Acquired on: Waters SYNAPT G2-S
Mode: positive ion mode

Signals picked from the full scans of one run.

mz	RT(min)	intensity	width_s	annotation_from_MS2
276.144	8.48	1.5e5	16
258.133	8.48	6.2e4	16
230.139	8.48	4.5e4	16
186.087	8.48	4.2e4	25
302.218	8.48	2.4e4	12
332.110	8.48	2.1e4	30
402.126	8.48	1.8e4	16
206.102	8.48	1.7e4	21
310.128	8.48	1.5e4	35
205.068	8.48	1.4e4	30
130.087	8.48	1.4e4	38
191.139	8.48	1.2e4	35
168.044	8.48	1.1e4	16
188.092	8.48	9.6e3	25
488.153	8.48	9.1e3	12
132.102	8.48	8.5e3	16
110.072	8.57	8.2e4	14
136.062	8.57	6.1e4	12
156.077	8.57	3.5e4	17
316.136	8.57	2.3e4	30
617.359	8.57	1.3e4	17
408.233	8.57	1.2e4	35
144.066	8.57	1.1e4	30
111.056	8.57	1.0e4	12
157.061	8.57	1.0e4	17
248.149	8.63	2.4e6	17
323.038	8.63	9.5e5	14
189.076	8.63	1.0e5	17
348.169	8.63	6.6e4	17
276.090	8.63	5.3e4	12
379.120	8.63	4.8e4	12
294.100	8.63	3.4e4	12
389.131	8.63	2.1e4	17
407.228	8.63	1.9e4	17
460.168	8.63	1.7e4	17
145.050	8.63	1.4e4	17
212.104	8.63	1.1e4	12
144.102	8.63	9.7e3	21
203.053	8.71	7.9e4	22
395.094	8.71	3.0e4	12
240.054	8.71	2.5e4	17
350.067	8.71	2.3e4	17
334.093	8.71	2.2e4	17
263.073	8.71	2.1e4	17
307.043	8.71	1.9e4	17
391.101	8.71	1.6e4	12
162.113	8.71	1.4e4	17
407.075	8.71	1.1e4	12
399.089	8.71	8.5e3	12
380.095	8.77	3.6e5	17
364.121	8.77	2.2e5	17	C12H23NNaO10+
262.128	8.77	1.6e5	17
244.118	8.77	7.0e4	26
277.089	8.77	5.3e4	22
202.069	8.77	4.9e4	17
143.032	8.77	2.5e4	14
260.053	8.77	1.4e4	14
244.078	8.77	1.3e4	14
234.133	8.77	1.2e4	12
118.087	8.77	1.1e4	21
116.071	8.77	9.4e3	21
198.113	8.77	8.5e3	12
204.134	8.86	9.2e4	21
288.202	8.86	4.5e4	12
157.097	8.86	4.5e4	21
326.123	8.86	2.6e4	21
241.154	8.86	1.0e4	84
457.167	8.92	5.4e5	12
252.078	8.92	9.5e4	16
184.090	8.92	8.6e4	21
479.149	8.92	8.2e4	21
310.115	8.92	4.3e4	12
326.111	8.92	4.3e4	26
398.094	8.92	3.8e4	12
354.105	8.92	1.6e4	26
149.014	8.92	1.2e4	16
413.178	8.92	1.2e4	16
186.106	8.98	2.2e6	16
230.096	8.98	1.0e6	16	C9H16N3O2S+
497.138	8.98	4.2e5	12
268.051	8.98	3.8e5	16
127.033	8.98	3.5e5	16
495.123	8.98	2.1e5	16
481.165	8.98	2.0e5	12
176.128	8.98	8.0e4	16
297.144	8.98	7.2e4	16
164.989	8.98	4.9e4	21
180.983	8.98	2.2e4	21
229.088	8.98	1.8e4	12
436.050	8.98	1.7e4	16
224.062	8.98	1.7e4	21
392.060	8.98	1.1e4	16
236.079	8.98	1.1e4	21
408.055	8.98	1.0e4	16
228.080	8.98	9.3e3	21
208.978	8.98	8.4e3	21
203.139	9.06	4.8e4	22
245.161	9.06	3.4e4	17
160.097	9.12	1.3e5	17
369.248	9.12	1.6e4	38
